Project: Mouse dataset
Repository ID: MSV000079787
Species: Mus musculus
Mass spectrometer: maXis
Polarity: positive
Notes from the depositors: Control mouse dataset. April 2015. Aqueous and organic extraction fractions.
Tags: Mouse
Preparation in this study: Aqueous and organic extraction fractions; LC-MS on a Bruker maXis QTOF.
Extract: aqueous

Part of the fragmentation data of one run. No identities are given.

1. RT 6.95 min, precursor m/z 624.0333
# strong
622.0285
# medium
540.0057	477.9885
# weak
558.0146	475.9937	393.9709	624.0322	541.0071	455.9859	413.9764	331.9530	415.9723	289.9399	351.9575

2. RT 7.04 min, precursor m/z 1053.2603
# strong
357.1370	244.0929	120.0802	229.0774	319.1983	136.0765	242.1447	358.1475	470.2186	226.0800	129.1035	218.1491	227.1018	231.0985	172.0691	133.0583	227.0650	246.1060	173.0907	201.1220	173.1306	230.1204	216.1384	245.0971	173.0645	293.1070	488.1981	343.1563

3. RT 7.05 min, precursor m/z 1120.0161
# strong
244.0912	357.1382	120.0798	229.0840	199.1064	235.1030	129.1016	136.0786	102.0525	227.1007	571.2701	357.1729	231.0999	470.2173	488.2010	104.0536
# medium
358.1548	229.1179	374.1673	601.2842	215.1357	259.0915	187.1418	319.1949	709.3366	216.0974	571.2781	246.1068

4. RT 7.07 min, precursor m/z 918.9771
# strong
414.1613	343.1246	129.1019	527.2415	120.0804	171.1114	244.0927	197.1262	137.0791	782.3903	415.1654	136.0773	725.3426	161.0926	300.1718	312.1545	781.8882	632.8130	228.1301	229.1364	104.0529	143.1159	529.2650	600.2914	551.2917	533.2695	195.1134	216.1008

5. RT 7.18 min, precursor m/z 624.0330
# strong
622.0288
# medium
540.0054	477.9896
# weak
558.0163	475.9920	393.9701	455.9851	624.0328	415.9701	331.9551	413.9750	541.0074	351.9591	289.9416	291.9400	457.9817

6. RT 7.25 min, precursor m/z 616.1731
# strong
616.1713	557.1577
# medium
558.1649	555.1619	498.1439	558.0328	413.9642	559.1724
# weak
253.0991	520.2750	200.1932	201.1264	586.2806	614.1798	433.4340	480.2791	367.1568	403.2153	185.0919	148.0149	511.5066	309.1562	421.8775	467.0900	288.2396	218.0090	438.3370	445.0753

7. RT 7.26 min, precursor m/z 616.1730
# strong
616.1740	557.1619
# medium
558.1641	614.1780	498.1490	484.2399	555.1653	559.1672	557.9969	129.0974	400.2516	569.2795	103.0584	429.2717	475.2852
# weak
540.0237	231.9783	189.1674	473.6552	527.2675	614.4212	441.0580	445.2391	531.5261	227.1177	404.1471	339.2638	361.1494

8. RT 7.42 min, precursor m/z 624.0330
# strong
622.0288
# medium
540.0055
# weak
477.9880	558.0155	393.9707	475.9942	455.9861	624.0320	413.9751	415.9714	331.9542	541.0048	290.9295	351.9602

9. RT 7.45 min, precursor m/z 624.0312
# strong
622.0295
# medium
540.0049
# weak
558.0154	477.9886	393.9694	475.9926	455.9851	413.9766	624.0331	541.0069	415.9700	331.9543	351.9609	289.9419	478.9850	457.9808

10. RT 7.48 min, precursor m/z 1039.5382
# strong
423.3601	424.3637	145.0510	405.3463	129.1017
# medium
406.3549	567.4075	120.0793	136.0752	189.1599	568.3890	177.1613	243.0904	945.4633	915.0472	215.1040	201.1224	129.0653	243.1371	316.1468	643.3381	258.1241	211.1033	130.0630	895.1157	203.1802	216.0947	156.0815

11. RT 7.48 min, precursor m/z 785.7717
# strong
129.1010	201.0840	110.0705	215.1336	120.0786	372.1819	159.0894	226.1211	282.1444	213.0880	198.0898	610.3723	785.7641	198.1205	300.1560	301.1584	598.8235	136.0771	187.1377	353.2044	235.1095	254.1479	503.2924	153.0646	189.0922	748.0993	200.1433	599.3155

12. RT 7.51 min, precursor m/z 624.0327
# strong
622.0283
# medium
540.0049
# weak
477.9884	558.0151	475.9908	393.9692	455.9860	624.0319	331.9527	415.9728	413.9748	541.0093	351.9588

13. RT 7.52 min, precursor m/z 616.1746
# strong
616.1798	557.1579
# medium
558.1708	573.2919	477.9924	348.1783	374.2235	392.0090	405.1923	506.2991	170.0581	201.1096	316.0567	485.2294	321.1864	331.8924	470.2787	532.2379	97.9885	148.0054	352.1071	441.2505	363.0811	525.1769	367.6651	552.2642	187.0793	197.0995

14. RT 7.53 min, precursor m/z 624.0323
# strong
622.0283
# medium
540.0044
# weak
477.9891	558.0153	475.9923	393.9692	455.9857	624.0328	413.9779	415.9717	331.9529	457.9795	541.0082	351.9615

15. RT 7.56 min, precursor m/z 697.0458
# strong
559.2869	242.1442	672.3715	488.2531	136.0786	484.2802	243.1277	302.1275	491.2791	560.2842	229.1254	431.2354	489.2621	647.3318	413.2336	638.3420	406.2016	157.1368	158.0940	620.3372	185.1231	674.3824	360.1865	622.0302	213.1589	102.0523	314.1728	673.3731

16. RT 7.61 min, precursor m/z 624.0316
# strong
622.0280
# medium
540.0047	477.9876
# weak
558.0140	393.9706	624.0324	455.9853	475.9927	541.0087	413.9759	415.9723	331.9536	351.9575	478.9839

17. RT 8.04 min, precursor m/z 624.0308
# strong
622.0289
# medium
540.0059
# weak
477.9890	558.0168	624.0324	393.9698	475.9930	455.9863	415.9716	541.0057	413.9753	331.9537	457.9844

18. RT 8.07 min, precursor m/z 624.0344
# strong
622.0283
# medium
540.0056
# weak
477.9893	558.0183	475.9937	393.9725	624.0288	455.9864	415.9710	331.9544	413.9756	541.0087	457.9825

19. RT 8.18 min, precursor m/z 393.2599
# strong
393.2581	280.9744
# medium
391.2428	130.9994	156.9872	150.0291	168.9698	154.9442	215.9308	178.9755	184.0727	206.9829	255.1965	375.1866	112.8978	300.1493	199.0321	269.3249	174.1441	175.1412	242.8734	259.3047	259.9525	299.0642	117.0741	120.9801	194.9623	292.9727

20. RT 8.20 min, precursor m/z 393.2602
# strong
393.2545	391.2387	355.9537	327.9991
# medium
285.9941	321.1616	249.9180	146.9999	307.9889	301.1467	237.1082	268.9724	119.0767	240.0223	165.0017	281.9695	344.1904	341.2613

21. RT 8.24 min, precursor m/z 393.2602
# strong
393.2595	297.9898	144.0990
# medium
217.9917	220.1154	198.9452	280.0079	304.1797	274.7477	124.9925	314.9468	95.0926	113.0946	174.8777	277.9569	188.0006	242.1297	63.9996	214.8764	257.0217	283.9648	119.9775	212.1313

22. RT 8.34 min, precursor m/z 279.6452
# strong
184.0728	124.9998	162.9454	136.9310	104.1084	154.9412	110.9745
# medium
112.9903	181.0264	118.9206	180.9553	240.0995	166.0612	135.9207	128.9836	133.0283	192.9573	149.0246	139.0329	239.0882	98.9844	195.0699	104.9989	140.0115	174.8961	182.0237	184.9541	221.0818

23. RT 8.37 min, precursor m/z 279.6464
# strong
184.0725	125.0006	136.9302	181.0266	240.0986	162.9473	166.0611	104.1074	112.9905	180.9565	118.9202	210.9644
# medium
110.9742	135.9240	154.9414	185.0735	139.0302	221.0807	153.0231	163.0186	192.9572	198.9680	97.9691	171.0298	185.0490	131.0009	226.0137	172.9554

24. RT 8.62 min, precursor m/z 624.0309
# strong
622.0288
# medium
540.0046
# weak
477.9894	558.0139	455.9876	624.0339	393.9678	475.9929	413.9780	541.0075	415.9717	331.9544	351.9622	289.9413	352.9435

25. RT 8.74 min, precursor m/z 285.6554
# strong
184.0730	136.9324	162.9450	104.1064	112.9896	192.9576	154.9413	180.9588	124.9998	118.9211
# medium
198.9660	210.9629	130.9972	254.9868	226.0141	236.9827	240.0231	135.9231	216.9800	222.0137	208.9289	101.9483	144.9489	149.0314	132.1775	268.7440	176.9896	46.9845

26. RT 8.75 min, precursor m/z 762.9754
# strong
104.1080	518.3195	459.2461	184.0726	478.3276	496.3343
# medium
460.2526	129.1002	515.3080	762.9858	519.3224	180.9566	203.0950	515.8084	105.1081	185.0771	516.3259	679.1517	444.7822	485.7673	553.2593	412.7389	515.8524	344.1646	585.3182	142.0712	146.9855	543.7416

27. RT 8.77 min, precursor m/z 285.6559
# strong
184.0731	136.9304	162.9442	118.9199	104.1076	180.9565	210.9668	112.9925	124.9974	254.9910
# medium
154.9423	192.9576	181.0209	140.9207	131.0028	194.9958	158.0389	224.0967	139.0159	185.0666	76.9250	137.0005	152.0128	224.8980	240.0932	98.9603	113.0650	135.9148

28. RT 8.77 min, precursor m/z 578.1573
# strong
184.0730	104.1071	478.2676	277.1546	431.1779	268.1456	534.2961	180.9550	240.1024	248.0182	478.3351	202.1215	198.9764	432.1792	194.9966	524.1700	109.1028	437.1874	458.9798	518.3106	162.9448	149.0290	357.1295	459.2509	449.1965	158.0360	481.2138	158.1140

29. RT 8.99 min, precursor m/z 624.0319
# strong
622.0284
# medium
540.0052
# weak
558.0135	477.9864	624.0302	475.9915	455.9860	393.9706	541.0061	415.9718	413.9758	331.9526	351.9576

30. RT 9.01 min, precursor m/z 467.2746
# strong
327.2889	328.2931	296.2935
# medium
155.0075	98.9857	337.2110	297.3014	313.2809	350.2054	173.0202	253.2479	216.0645	239.2323	97.1014	322.0969	375.9429	281.1563	326.6742	162.9147	322.1504	333.1774	292.9423	242.9667	277.1513	284.0957	307.9925	317.7717	327.0877

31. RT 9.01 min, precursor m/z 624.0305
# strong
622.0282
# medium
540.0042	477.9883
# weak
475.9943	558.0142	624.0311	393.9707	413.9763	455.9850	541.0080	351.9589	331.9514	415.9696	290.9296	289.9411

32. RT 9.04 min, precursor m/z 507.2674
# strong
184.0724	337.2743	195.0036	104.1085
# medium
313.2687	507.2687	176.9886	338.2769	314.2735	433.2291	124.9986	135.1179	339.3006	415.2197	269.0384	327.2896	449.2010	431.1908	316.7119	241.0997	263.2385
# weak
110.0716	166.0612	185.0761	108.9594	327.0307	401.2044	111.1160

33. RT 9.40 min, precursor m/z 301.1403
# strong
136.9308	154.9407	192.9565	210.9684	118.9200	228.9744	172.9524
# medium
184.0739	102.9232	211.9654
# weak
121.0120	180.9565	162.9501	299.3445	175.9532	190.9628	152.0323	158.0414	194.8651	229.9672	167.0481	174.9442	239.1007	115.0053	159.1140	220.9523	176.9688	203.0931

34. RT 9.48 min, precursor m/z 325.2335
# strong
136.9312	184.0734	192.9563	210.9668
# medium
154.9394	180.9536	162.9468	172.9500	118.9214	228.9761	104.1079	321.2097	229.9755	323.2309	211.9630	112.9899	119.0853	248.9404	95.0831	174.9496	290.6847	232.9830	239.1135	295.1559	124.9947	156.9848	121.0305	173.1371

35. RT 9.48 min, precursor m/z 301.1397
# strong
136.9302	184.0724	154.9417	118.9202	192.9589	210.9673	104.1062
# medium
162.9470	228.9797	112.9909	139.0334	273.1534	211.9660	198.9626	229.9710	172.9559	296.0638	149.0390	270.1324	246.9946	237.9425	256.0046	167.0043	130.9989	119.0897	132.1248	240.0870	148.0345

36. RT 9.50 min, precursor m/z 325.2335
# strong
136.9315	154.9405	180.9533	118.9224	172.9514	210.9652	102.9231	192.9564	104.1102	112.9963	162.9443	323.2182	169.0993
# medium
184.0713	228.9769	316.0256	135.1155	200.9827	285.2641	229.9744	100.0083	138.9290	302.9799	291.1701	187.0113	292.2816	174.9395	165.1244

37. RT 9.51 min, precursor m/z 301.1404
# strong
136.9311	154.9404	210.9670	192.9607
# medium
184.0711	104.1065	228.9764	118.9205	180.9547	172.9524	162.9462	149.0346	229.9736	190.9661	163.0178	198.9685	125.0044	211.9672	270.1323	74.8995	254.9964	176.9570	282.1595	167.9908	213.9788	119.0875	239.0243	195.9668

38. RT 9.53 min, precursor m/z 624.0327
# strong
622.0289
# medium
540.0061
# weak
477.9885	558.0152	393.9714	624.0327	455.9872	475.9912	413.9776	331.9528	415.9720	541.0085	351.9603	269.9335

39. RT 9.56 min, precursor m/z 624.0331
# strong
622.0286
# medium
540.0060	477.9879	558.0146
# weak
393.9697	475.9922	455.9875	331.9527	624.0306	413.9768	541.0076	415.9705	290.9275	289.9432	311.9464	351.9592

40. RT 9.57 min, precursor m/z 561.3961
# strong
561.3933
# medium
459.2146	477.2208	534.2489	279.1860	341.2348	154.9344	417.1944	341.1769	495.2403	344.0281	385.2884	477.4866	192.9548	329.0165	140.0762	282.1735	335.0910	461.2253	339.1324	161.9610	293.0990	308.8768	411.7004	504.0853	263.1326	291.1635	317.1795

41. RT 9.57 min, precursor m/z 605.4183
# strong
605.4236	477.2289	495.2406
# medium
534.2468	459.2231	563.2233	184.0701	460.2203	228.9773	474.7047	562.3345	310.1829	365.1207	184.0296	161.9939	517.7399	343.3197	201.1290	382.0645	413.2364	148.0055	242.1298	135.1132	152.0716	371.1348	429.7797	508.0295	279.0863

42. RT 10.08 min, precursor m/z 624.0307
# strong
622.0285
# medium
540.0052
# weak
477.9883	558.0175	475.9928	393.9700	351.9608	624.0326	455.9860	541.0087	413.9787	331.9527	415.9742	269.9374	289.9415	457.9811

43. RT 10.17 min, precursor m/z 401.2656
# strong
401.2632	117.9582	173.1327	171.1155	105.0677	159.1188	145.1008	293.2247	131.0029	311.2294	175.1482	399.3020	175.1075	135.1157	225.1668	117.0685	183.1134	331.1720	128.0609	215.1816	199.1510	312.2350	187.1491	209.1292	143.0875	197.1277	123.1166	133.1031

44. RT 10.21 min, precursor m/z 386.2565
# strong
131.0011	209.1184	343.1944	337.2037	319.1932	149.0121	112.9902	172.0975	338.2093	163.0955
# medium
263.2289	181.1061	164.0973	95.0871	344.1952	165.0222	129.0729	167.0114	185.0069	243.0132	109.0978	203.1767	91.0563	258.0310	109.0363	119.0866	133.0993	283.2778

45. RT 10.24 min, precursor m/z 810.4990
# strong
456.2245	337.2040	319.1939	393.2292	184.0723	457.2280	338.2055
# medium
320.1941	344.1920	394.2332	343.1971	455.2077	413.2006	593.3478	187.1421	457.1857	453.2080	808.5964	631.3986	395.2346	417.2265	409.2013	186.8210	361.1971	203.0903	216.0275	415.1998	410.2031

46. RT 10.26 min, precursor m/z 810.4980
# strong
456.2245	337.2054	319.1936	393.2325	184.0708	343.1940
# medium
339.2119	338.2092	355.2202	320.1925	457.2343	417.2243	394.2431	421.1979	344.1994	335.1678	455.2072	129.1039	418.2349	626.5193	237.0900	159.0001	171.1111	411.1991	458.2067	177.2121	362.2061	576.3063

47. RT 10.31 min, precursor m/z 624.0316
# strong
622.0289
# medium
540.0051	477.9879
# weak
558.0151	624.0311	455.9858	475.9938	393.9716	541.0090	289.9445	319.1949	351.9597	413.9752	415.9719	337.2035	457.9829	125.9914

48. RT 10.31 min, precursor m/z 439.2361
# strong
337.2050	319.1953
# medium
320.1975	338.2113	355.2197	169.0942	313.2733	356.2125	172.1018	175.1490	321.2142	267.1689	178.0207	161.1338	312.0645	339.2018	190.0035	395.2710	111.0468	176.9473	179.1088	203.0450	269.2370	102.0569	131.0883	160.0214	373.2274	379.1565

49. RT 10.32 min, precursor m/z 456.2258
# strong
337.2028	319.1931	335.1657	320.2008	338.2062	343.1928
# medium
189.0008	320.2351	355.2166	261.9428	238.2251	136.9330	220.9638	363.0474	397.1407	231.1247	175.9902	93.0754	294.1733	405.4892	299.1024	337.3792	454.3850	139.0042	261.1092	379.1720	137.1008	246.0195

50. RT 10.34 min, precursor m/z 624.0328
# strong
622.0283
# medium
540.0031
# weak
477.9897	558.0173	475.9921	393.9709	624.0334	455.9865	331.9528	415.9708	413.9751	337.2030	541.0077	319.1952	351.9597	289.9421	559.0175

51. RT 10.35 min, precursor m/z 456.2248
# strong
319.1942	337.2042	320.1925	338.2097	335.1673	229.2197	193.9961
# medium
184.0728	404.8320	385.2180	361.1978	177.9811	243.0100	174.0050	187.1066	185.0190	331.2417	313.2080	169.0398	169.0010	377.1786	398.2518	411.1594	199.0182	218.2004	68.0731	101.9482	218.0123
